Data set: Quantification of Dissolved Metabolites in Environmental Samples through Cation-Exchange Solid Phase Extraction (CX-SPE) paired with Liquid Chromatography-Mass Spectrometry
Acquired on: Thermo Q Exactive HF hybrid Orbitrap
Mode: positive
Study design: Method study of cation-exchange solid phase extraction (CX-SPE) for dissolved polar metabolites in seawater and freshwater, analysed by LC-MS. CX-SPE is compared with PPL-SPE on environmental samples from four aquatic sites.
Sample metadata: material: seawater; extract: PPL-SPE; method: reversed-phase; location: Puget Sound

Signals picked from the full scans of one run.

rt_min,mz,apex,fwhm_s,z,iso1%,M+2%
0.62,122.547,5.5e6,2,-,-,-
0.63,102.013,2.1e8,2,-,-,-
0.63,176.014,9.5e7,2,1,5,-
0.63,148.019,8.1e7,2,1,3,-
0.63,161.006,7.4e7,2,-,-,-
0.63,212.932,2.5e7,2,-,-,-
0.63,240.927,2.4e7,2,-,-,-
0.63,172.019,2.2e7,2,-,-,-
0.63,189.001,1.8e7,2,-,-,-
0.63,182.948,1.7e7,2,-,-,-
0.63,147.974,1.4e7,2,-,-,-
0.63,242.924,7.3e6,2,-,-,-
0.63,214.929,7.2e6,2,-,-,-
0.63,144.024,7.0e6,2,-,-,-
0.63,111.040,6.8e6,2,-,-,-
0.63,267.955,5.6e6,2,-,-,-
0.63,115.016,5.2e6,2,-,-,-
0.63,118.065,5.1e6,2,-,-,-
0.63,111.021,4.7e6,2,-,-,-
0.63,346.912,4.5e6,2,-,-,-
0.63,431.919,3.8e6,1,-,-,-
0.63,196.998,3.6e6,2,-,-,-
0.63,283.951,3.3e6,2,-,-,-
0.63,222.549,3.2e6,2,-,-,-
0.63,186.034,2.2e6,2,-,-,-
0.63,310.935,2.0e6,1,-,-,-
0.63,193.063,1.9e6,2,-,-,-
0.63,212.074,1.9e6,1,-,-,-
0.63,190.029,1.9e6,1,-,-,-
0.63,131.005,1.7e6,2,-,-,-
0.63,195.970,1.5e6,1,-,-,-
0.63,348.909,1.4e6,2,-,-,-
0.63,123.041,3.0e8,2,1,4,15
0.63,151.035,2.6e8,2,1,1,15
0.63,120.024,2.3e8,2,-,-,-
0.63,233.960,2.1e8,2,1,10,44
0.63,141.007,1.3e8,2,-,-,-
0.63,182.033,1.1e8,2,1,12,45
0.63,102.034,4.9e7,2,-,-,-
0.63,215.994,4.8e7,2,1,3,11
